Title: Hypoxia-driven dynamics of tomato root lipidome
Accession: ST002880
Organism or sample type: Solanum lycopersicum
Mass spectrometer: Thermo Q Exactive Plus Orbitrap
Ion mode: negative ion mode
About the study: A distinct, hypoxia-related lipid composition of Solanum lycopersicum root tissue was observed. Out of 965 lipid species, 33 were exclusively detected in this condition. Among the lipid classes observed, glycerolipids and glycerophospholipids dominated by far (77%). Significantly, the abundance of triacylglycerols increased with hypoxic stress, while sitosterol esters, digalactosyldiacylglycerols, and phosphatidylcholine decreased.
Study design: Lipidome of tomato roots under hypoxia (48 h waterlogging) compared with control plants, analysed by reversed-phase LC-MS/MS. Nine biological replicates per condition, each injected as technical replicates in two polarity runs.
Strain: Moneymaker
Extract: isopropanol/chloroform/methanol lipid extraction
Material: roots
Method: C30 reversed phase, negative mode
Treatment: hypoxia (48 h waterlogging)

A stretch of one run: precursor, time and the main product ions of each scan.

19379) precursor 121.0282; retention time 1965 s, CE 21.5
(59.885, 19) (66.467, 19) (67.801, 21) (70.276, 32) (70.281, 134) (94.028, 36)
(116.786, 24) (121.028, 999)

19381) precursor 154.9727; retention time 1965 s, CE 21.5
(58.990, 104) (60.986, 239) (68.994, 185) (111.044, 24) (111.080, 24) (112.984, 999)
(154.972, 21)

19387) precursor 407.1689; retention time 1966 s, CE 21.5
(68.979, 141) (68.983, 649) (82.064, 27) (112.984, 999) (213.134, 26) (321.964, 28)

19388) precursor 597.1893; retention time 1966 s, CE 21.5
(68.994, 31) (91.021, 25) (100.932, 157) (112.984, 179) (115.919, 451) (133.067, 33)
(158.975, 999) (240.761, 30) (394.832, 30)

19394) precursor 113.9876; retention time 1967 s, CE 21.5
(57.033, 58) (59.049, 57) (68.994, 999) (69.998, 839) (97.930, 23) (113.988, 183)

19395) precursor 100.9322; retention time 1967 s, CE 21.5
(87.031, 22) (100.932, 999)

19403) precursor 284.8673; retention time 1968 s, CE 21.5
(112.984, 131) (158.890, 90) (252.877, 999) (284.867, 27)

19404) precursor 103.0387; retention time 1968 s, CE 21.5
(57.033, 999) (59.049, 209) (89.127, 36) (103.039, 188)

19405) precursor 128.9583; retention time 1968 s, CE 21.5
(57.986, 149) (85.028, 999)

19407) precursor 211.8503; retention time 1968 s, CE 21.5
(118.923, 57) (167.107, 37) (179.858, 999) (180.858, 442) (211.849, 153)

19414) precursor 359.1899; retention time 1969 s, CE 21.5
(69.885, 937) (69.889, 999) (112.984, 498) (171.854, 165) (199.850, 174) (233.166, 825)
(295.182, 445) (321.202, 176)

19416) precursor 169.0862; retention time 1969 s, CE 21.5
(68.012, 26) (71.049, 109) (97.065, 88) (123.080, 34) (125.059, 85) (125.096, 999)
(152.165, 30) (169.086, 395)
